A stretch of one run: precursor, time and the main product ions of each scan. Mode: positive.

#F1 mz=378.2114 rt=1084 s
361.2490 10000, 360.3073 9417, 115.1033 5351, 113.0830 4756, 99.0279 4413, 97.1220 3767, 157.1031 3442, 248.2015 3341, 123.1187 2888, 141.0786 2878

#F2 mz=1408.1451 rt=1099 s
704.6550 10000, 703.7606 8555, 887.7861 6968, 886.9568 5962, 888.6982 1980, 705.6169 1919, 886.2363 568, 718.6818 452, 717.6783 393, 686.6978 278

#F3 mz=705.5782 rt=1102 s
184.0591 10000, 185.0659 2625, 687.6442 1321, 186.0702 859, 686.6965 620

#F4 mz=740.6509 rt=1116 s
184.0883 10000, 185.0850 2349, 722.7770 1641, 186.1073 933, 710.9654 788, 599.5682 645, 681.5634 259, 721.8498 207

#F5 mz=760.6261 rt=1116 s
577.5622 10000, 701.5548 4810, 184.0732 2800, 146.9817 992, 185.0768 650, 760.6293 378, 537.5695 269, 186.0775 254, 555.5802 221

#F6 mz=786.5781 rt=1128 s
184.0732 10000, 185.0769 3904, 186.0776 3647, 645.4844 818, 187.0809 648, 124.9997 441, 623.5017 282, 164.0083 206

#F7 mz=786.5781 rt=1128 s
184.0925 10000, 185.0836 4004, 743.5801 3506, 186.0494 3447, 645.5629 2517, 187.0755 806, 663.7075 216

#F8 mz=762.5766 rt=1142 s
184.0730 10000, 186.0773 4495, 185.0766 4417, 187.0807 1017, 124.9996 504

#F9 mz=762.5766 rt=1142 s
184.0593 10000, 186.0630 4941, 185.0599 4534, 187.0228 1102

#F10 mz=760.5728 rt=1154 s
184.0789 10000, 185.0730 2532, 186.0802 1028

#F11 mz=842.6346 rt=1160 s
659.5005 10000, 184.0728 3967, 146.9814 3933, 637.5177 2018, 783.4955 1025, 513.2352 542, 769.4916 350, 198.0001 339, 516.9883 320, 118.9264 299

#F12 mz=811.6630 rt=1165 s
753.6618 10000, 184.0386 4446, 185.0507 1090, 186.0395 470

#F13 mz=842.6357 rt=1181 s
784.6928 10000, 783.6190 6748, 184.0737 1115, 782.7281 571, 781.7487 206

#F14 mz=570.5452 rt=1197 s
272.3000 10000, 225.1824 4769, 553.4158 3570, 254.2887 2008, 496.5150 1754, 328.3191 1638, 552.4490 963, 135.0934 767, 311.3423 753, 271.3264 719

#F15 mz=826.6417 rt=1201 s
767.5251 10000, 768.6890 7547, 184.1295 2756, 464.4431 1469, 462.4962 1435, 808.8747 1407, 795.6844 891, 463.7957 888, 773.5618 863, 586.5513 857

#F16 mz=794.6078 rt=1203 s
184.0919 10000, 735.5608 9771, 611.6027 1389, 736.4967 265

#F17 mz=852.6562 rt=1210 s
793.5896 10000, 794.6901 4512, 735.6249 2303, 792.6358 2284, 832.6901 1434, 834.7068 1049, 817.4825 1008, 816.5044 901, 283.3520 879, 823.1770 687

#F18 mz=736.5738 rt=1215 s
184.0731 10000, 185.0767 2479, 186.0774 1042, 124.9997 318

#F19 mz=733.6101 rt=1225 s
184.0729 10000, 185.0765 2554, 186.0771 1071

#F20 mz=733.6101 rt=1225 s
184.1163 10000, 185.0684 2747, 715.7079 1770, 186.0874 1216

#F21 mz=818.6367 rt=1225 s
760.6852 10000, 759.6447 2236, 184.0673 1609, 690.1859 470, 478.3557 411, 504.5204 281, 758.7072 270, 783.8268 205

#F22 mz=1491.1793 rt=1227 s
943.6681 10000, 760.6402 7026, 731.6393 5005, 774.6613 869, 745.7401 302, 713.7256 205

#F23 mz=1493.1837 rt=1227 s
944.8163 10000, 761.7007 7671, 945.8003 6733, 732.7109 6270, 943.7640 5073, 760.6923 4363, 762.7216 3977, 731.6862 3574, 733.7027 2913, 775.6913 809

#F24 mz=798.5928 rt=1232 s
739.5688 10000, 184.0685 4673, 615.5746 290

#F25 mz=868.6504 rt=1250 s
810.7314 10000, 809.6691 1777, 808.7324 483

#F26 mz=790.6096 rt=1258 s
184.0731 10000, 185.0767 4321, 186.0774 3896, 187.0809 765, 124.9997 359

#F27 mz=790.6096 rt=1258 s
184.0419 10000, 185.0457 4043, 186.0701 3596, 187.0507 687

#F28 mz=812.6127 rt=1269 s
184.0960 10000, 752.6038 1003, 753.6363 695, 185.0455 486

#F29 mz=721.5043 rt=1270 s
184.0730 10000, 185.0768 1614, 280.2990 1271, 186.0778 734, 669.8184 546, 575.5151 444, 164.8892 422, 359.0483 413, 670.1069 405, 702.2615 398

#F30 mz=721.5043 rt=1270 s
184.0442 10000, 597.5651 3059, 185.2247 1315, 607.8021 916, 663.7399 800, 703.5286 723, 591.5850 698, 186.0659 602, 661.7677 565, 477.0837 457

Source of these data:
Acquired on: LTQ Velos ETD
Sample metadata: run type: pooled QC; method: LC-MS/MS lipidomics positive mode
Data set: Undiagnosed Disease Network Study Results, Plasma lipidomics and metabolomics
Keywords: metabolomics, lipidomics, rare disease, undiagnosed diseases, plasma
